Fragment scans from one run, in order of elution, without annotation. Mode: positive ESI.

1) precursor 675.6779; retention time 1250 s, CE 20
mz  rel. int.
59.050  1000
117.091  827
379.332  769
115.087  542
397.343  329
175.133  220
233.176  190
115.075  190
118.095  147
265.253  125

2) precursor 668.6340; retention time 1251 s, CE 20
mz  rel. int.
199.133  1000
215.127  583
283.264  354
311.294  264
450.987  245
134.840  235
59.050  223
107.850  206

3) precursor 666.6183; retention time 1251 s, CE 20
mz  rel. int.
610.401  1000
59.050  833
554.336  813
117.091  550
553.333  381
498.275  318
609.398  268
497.271  237
175.132  190
89.061  145

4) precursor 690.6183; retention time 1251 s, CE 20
mz  rel. int.
394.351  1000
393.347  755
129.102  590
411.357  383
412.362  374
59.050  346
171.138  324
117.091  257
233.174  126
155.081  121

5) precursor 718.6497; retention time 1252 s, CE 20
mz  rel. int.
59.050  1000
175.133  449
117.091  417
233.175  302
115.076  233
577.518  212
157.122  167
101.097  127
101.060  117
133.086  116

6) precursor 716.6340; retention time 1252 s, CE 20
mz  rel. int.
101.060  1000
71.073  799
71.068  397
59.050  348
117.092  222
133.086  213
89.060  162
575.506  119
591.292  85
159.101  84

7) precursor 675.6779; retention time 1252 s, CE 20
mz  rel. int.
59.050  1000
117.091  921
115.087  740
379.332  732
175.133  413
397.343  252
233.175  228
115.076  162
176.137  160
203.861  124

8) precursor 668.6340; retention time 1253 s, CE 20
mz  rel. int.
199.133  1000
215.128  647
59.050  525
87.045  397
581.232  393
311.296  364
369.298  312
309.218  306
245.040  301
231.956  300

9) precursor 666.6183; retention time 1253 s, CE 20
mz  rel. int.
59.050  1000
610.404  916
117.091  746
554.336  655
497.274  514
553.333  507
498.273  360
233.176  322
175.133  292
609.397  205

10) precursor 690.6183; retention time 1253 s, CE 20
mz  rel. int.
394.350  1000
393.347  750
129.102  610
412.361  474
59.050  402
117.091  315
411.358  300
171.139  262
175.133  217
376.339  142

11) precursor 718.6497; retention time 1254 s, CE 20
mz  rel. int.
59.050  1000
117.091  459
175.133  355
577.518  321
233.175  306
115.076  283
57.034  197
101.096  167
133.086  133
89.060  129

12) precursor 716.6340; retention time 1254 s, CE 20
mz  rel. int.
101.060  1000
59.050  338
117.091  276
133.086  234
175.134  114
177.113  101
89.061  83
233.176  78
195.185  76
496.117  74

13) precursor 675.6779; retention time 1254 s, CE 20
mz  rel. int.
379.332  1000
59.050  952
117.091  900
115.087  648
397.343  425
175.133  394
57.034  176
115.075  170
233.175  167
393.348  153

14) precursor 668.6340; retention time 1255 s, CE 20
mz  rel. int.
199.133  1000
215.129  509
59.050  429
117.092  399
283.263  383
255.778  326
578.436  310
436.282  301
264.181  295
83.938  276

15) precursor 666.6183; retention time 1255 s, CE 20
mz  rel. int.
59.050  1000
610.399  1000
554.336  913
117.091  702
553.331  540
497.273  344
609.396  283
175.133  264
498.275  261
233.175  250

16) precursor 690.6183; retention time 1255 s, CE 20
mz  rel. int.
394.350  1000
129.102  788
393.348  677
59.050  614
412.360  458
411.357  323
171.138  312
117.092  247
133.086  170
233.176  142

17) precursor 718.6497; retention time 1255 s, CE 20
mz  rel. int.
59.050  1000
117.091  503
175.133  356
233.174  332
577.520  283
57.034  260
115.076  226
101.097  170
108.086  151
137.106  128

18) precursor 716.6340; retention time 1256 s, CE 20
mz  rel. int.
101.060  1000
59.050  336
175.133  247
133.086  228
117.091  177
177.112  159
89.060  133
624.632  76
233.175  73
452.261  73

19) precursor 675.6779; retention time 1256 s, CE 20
mz  rel. int.
71.071  1000
59.050  627
117.091  619
379.331  529
175.133  344
115.087  341
397.343  169
115.076  140
233.175  126
176.136  81

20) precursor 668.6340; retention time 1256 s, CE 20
mz  rel. int.
199.133  1000
59.050  594
117.092  448
215.127  430
57.035  277
89.060  264
124.958  238
113.910  235
148.964  221
124.126  213

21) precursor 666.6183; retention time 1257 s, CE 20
mz  rel. int.
610.402  1000
59.050  990
554.337  973
117.091  876
553.337  604
498.278  429
175.133  380
497.275  306
609.396  224
101.097  195

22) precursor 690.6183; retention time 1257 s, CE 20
mz  rel. int.
394.350  1000
393.348  894
129.103  790
59.050  533
412.362  420
117.091  328
171.138  317
411.357  297
115.076  197
175.133  193

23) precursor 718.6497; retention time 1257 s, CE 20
mz  rel. int.
59.050  1000
117.091  639
175.133  335
57.034  242
233.175  235
577.520  227
115.076  158
87.045  125
101.096  122
99.081  111

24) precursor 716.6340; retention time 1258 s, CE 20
mz  rel. int.
101.060  1000
59.050  463
117.091  284
233.175  156
177.113  153
175.133  147
133.086  136
89.060  132
87.045  102
109.999  83

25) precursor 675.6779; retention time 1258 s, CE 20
mz  rel. int.
59.050  1000
117.091  838
379.331  771
115.087  570
175.133  345
397.342  308
115.075  149
57.034  114
101.097  111
393.346  111

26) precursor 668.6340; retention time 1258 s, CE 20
mz  rel. int.
71.069  1000
71.073  610
199.133  428
59.050  340
215.129  274
71.076  189
117.092  139
525.568  112
137.998  111
56.037  108

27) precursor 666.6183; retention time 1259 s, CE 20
mz  rel. int.
59.050  1000
610.402  831
554.337  695
117.091  657
553.333  356
498.277  330
497.269  260
175.133  229
311.295  192
233.175  149

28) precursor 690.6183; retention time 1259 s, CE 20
mz  rel. int.
394.350  1000
393.347  731
129.102  552
59.050  498
412.361  417
411.357  381
117.091  317
175.133  280
171.138  230
89.060  189

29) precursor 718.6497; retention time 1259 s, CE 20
mz  rel. int.
59.050  1000
117.091  626
175.133  391
577.520  263
233.175  261
115.076  248
57.034  198
87.045  149
99.081  146
101.060  97

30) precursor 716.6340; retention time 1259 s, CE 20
mz  rel. int.
101.060  1000
59.050  393
117.091  262
133.086  195
89.060  163
175.133  133
575.504  123
233.174  116
177.112  98
87.045  89

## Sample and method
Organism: Homo sapiens
Mass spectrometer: Thermo Q Exactive Plus Orbitrap
This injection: clinical group: obese; material: adipose tissue; depot location: Visceral
Dataset: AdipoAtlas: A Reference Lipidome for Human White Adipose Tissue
